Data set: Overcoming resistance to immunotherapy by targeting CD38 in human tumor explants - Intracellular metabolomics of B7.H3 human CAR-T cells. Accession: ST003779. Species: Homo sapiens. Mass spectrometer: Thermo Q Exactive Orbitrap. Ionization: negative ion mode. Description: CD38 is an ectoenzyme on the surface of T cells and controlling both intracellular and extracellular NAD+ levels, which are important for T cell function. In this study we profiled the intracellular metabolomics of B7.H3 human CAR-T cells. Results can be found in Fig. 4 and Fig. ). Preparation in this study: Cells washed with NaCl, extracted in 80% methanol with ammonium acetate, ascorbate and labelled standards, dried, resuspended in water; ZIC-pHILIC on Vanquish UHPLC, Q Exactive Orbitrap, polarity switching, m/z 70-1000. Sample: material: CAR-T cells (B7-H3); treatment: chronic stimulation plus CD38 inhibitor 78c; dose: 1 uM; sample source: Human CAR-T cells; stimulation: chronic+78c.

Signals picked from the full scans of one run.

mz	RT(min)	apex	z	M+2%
424.041	11.07	3.8e5	-	-
113.024	11.07	3.5e5	-	-
305.062	11.07	2.8e5	-	-
114.019	11.07	2.5e5	-	-
311.061	11.07	2.4e5	-	-
381.047	11.07	2.0e5	-	-
406.031	11.09	7.2e5	-	-
365.016	11.09	2.9e5	-	-
118.014	11.09	2.5e5	-	-
390.953	11.09	2.4e5	-	-
201.040	11.09	2.4e5	-	-
321.026	11.09	2.1e5	-	-
392.015	11.11	1.4e6	-	-
135.072	11.11	3.7e5	-	-
335.157	11.11	3.7e5	-	-
349.021	11.11	3.4e5	-	-
535.036	11.11	1.6e5	-	-
401.016	11.11	1.6e5	-	-
328.936	11.13	2.1e5	-	-
402.994	11.15	1.6e6	1	-
135.022	11.15	7.2e5	-	-
134.987	11.15	5.4e5	-	-
135.047	11.15	3.4e5	-	-
311.989	11.15	3.0e5	-	-
735.986	11.15	2.3e5	-	-
378.036	11.17	4.8e5	-	-
183.029	11.17	3.5e5	-	-
422.790	11.17	2.7e5	3	-
233.010	11.17	2.6e5	-	-
312.984	11.17	1.6e5	-	-
157.011	11.19	1.5e6	-	-
88.988	11.19	1.2e6	-	-
350.041	11.19	7.7e5	-	-
352.040	11.19	5.6e5	-	-
306.051	11.19	5.2e5	-	-
452.992	11.19	4.9e5	-	-
105.757	11.19	4.7e5	-	-
282.019	11.19	4.7e5	-	-
278.056	11.19	4.3e5	-	-
689.005	11.19	3.4e5	-	-
